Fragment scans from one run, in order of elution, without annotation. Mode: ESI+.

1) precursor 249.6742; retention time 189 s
86.0986:100 199.1804:73 175.1194:47 227.1780:24 110.0734:23 156.0788:14 84.0829:12 228.1810:10 200.1823:10 158.0938:9 129.1040:8 87.1005:7 221.1033:7 147.1151:7 141.1033:6 84.0479:6 115.0888:6 244.1673:5

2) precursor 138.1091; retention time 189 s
84.0829:100 138.1088:47 130.0892:40 129.1040:9 110.0729:3 91.0581:3

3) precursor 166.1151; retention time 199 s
166.1149:100 84.0833:15 112.0876:8 110.0723:7 86.0992:7 156.0786:5 125.9843:4 129.1042:3 130.0948:2 116.0735:2 120.0797:2 158.1085:2 115.0927:2 157.1030:2 158.0934:1 160.0950:1 123.0695:1 87.1052:1

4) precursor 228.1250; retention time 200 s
86.0986:100 228.1249:49 156.0772:35 110.0727:29 129.1037:28 116.0721:16 84.0835:15 226.1604:10 159.0970:7 170.0608:7 84.0467:6 225.1017:6 157.0822:5 112.0872:4 175.1152:4 220.1179:4 132.0823:4 130.0698:4

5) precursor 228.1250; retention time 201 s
86.0983:100 228.1239:59 156.0774:40 84.0833:23 129.1039:19 110.0731:16 116.0731:12 159.0927:10 226.1559:8 170.0584:6 112.0891:5 87.1018:5 143.1150:5 130.0684:5 175.1142:4 147.1145:4 221.1176:4 198.1006:4

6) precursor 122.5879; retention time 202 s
84.0833:100 77.0566:35 79.0544:28 91.0717:25 90.9508:24 113.9652:24 84.0683:23

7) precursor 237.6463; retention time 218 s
86.0987:100 120.0831:48 159.0946:38 110.0735:32 84.0832:26 175.1169:25 116.0722:21 147.1094:19 132.0801:17 142.0670:17 130.0621:16 129.1031:12 87.1026:12 121.0822:12 214.1345:11 233.1365:11 209.0954:11 235.0794:11

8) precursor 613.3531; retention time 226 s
480.2746:100 187.1460:32 126.0224:31 215.1399:31 462.2623:29 534.2022:26 570.2194:26 498.2832:19 86.0986:17 355.7013:16 280.1699:16 355.2021:16 199.1082:15 272.1652:15 355.2596:14 116.0686:14 481.2803:14 552.2137:13

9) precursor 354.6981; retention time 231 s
354.6960:100 229.1511:18 227.0843:17 102.0406:16 237.1331:16 132.0835:15 86.0981:15 215.1428:15 252.1051:14 185.1047:14 245.1526:12 178.1362:11 204.1101:11 121.1059:10 233.1505:10 129.1023:9 187.1485:9 337.1703:9

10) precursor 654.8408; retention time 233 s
654.8411:100 480.2848:28 570.2178:23 147.0737:18 131.0564:16 199.1077:16 326.1692:16 227.1055:15 652.3753:13 516.1708:12 337.2540:12 484.5831:11 462.2732:10 397.7623:10 652.3085:10 344.1891:9 356.1526:9 475.1763:9

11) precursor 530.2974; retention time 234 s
480.2791:100 530.2962:68 462.2652:28 498.2867:28 126.0231:24 229.1555:23 516.3015:18 481.2851:18 337.2523:14 355.2655:13 319.2417:10 478.2636:9 155.0817:8 460.2538:7 286.1794:7 496.2807:7 199.1491:6 159.1194:6

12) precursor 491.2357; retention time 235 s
491.2311:100 217.1336:20 376.1689:19 245.1277:12 360.1971:11 229.0992:11 201.1299:9 201.1054:9 263.1397:8 116.0735:8 120.0801:8 104.0561:7 86.0985:7 247.1117:6 120.0685:6 358.1593:5 377.1681:5 213.1217:5

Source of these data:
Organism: Mus musculus
Acquired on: maXis
Sample: material: feces; antibiotics: none; method: reverse phase C18, ESI positive, maXis Impact HD; genotype: Cd8a knockout; strain: C57Bl/6; treatment: high-fat diet; time: 11 months; health: SI, NASH, obese, CD8KO; extract: ethanol-water (9:1)
Study: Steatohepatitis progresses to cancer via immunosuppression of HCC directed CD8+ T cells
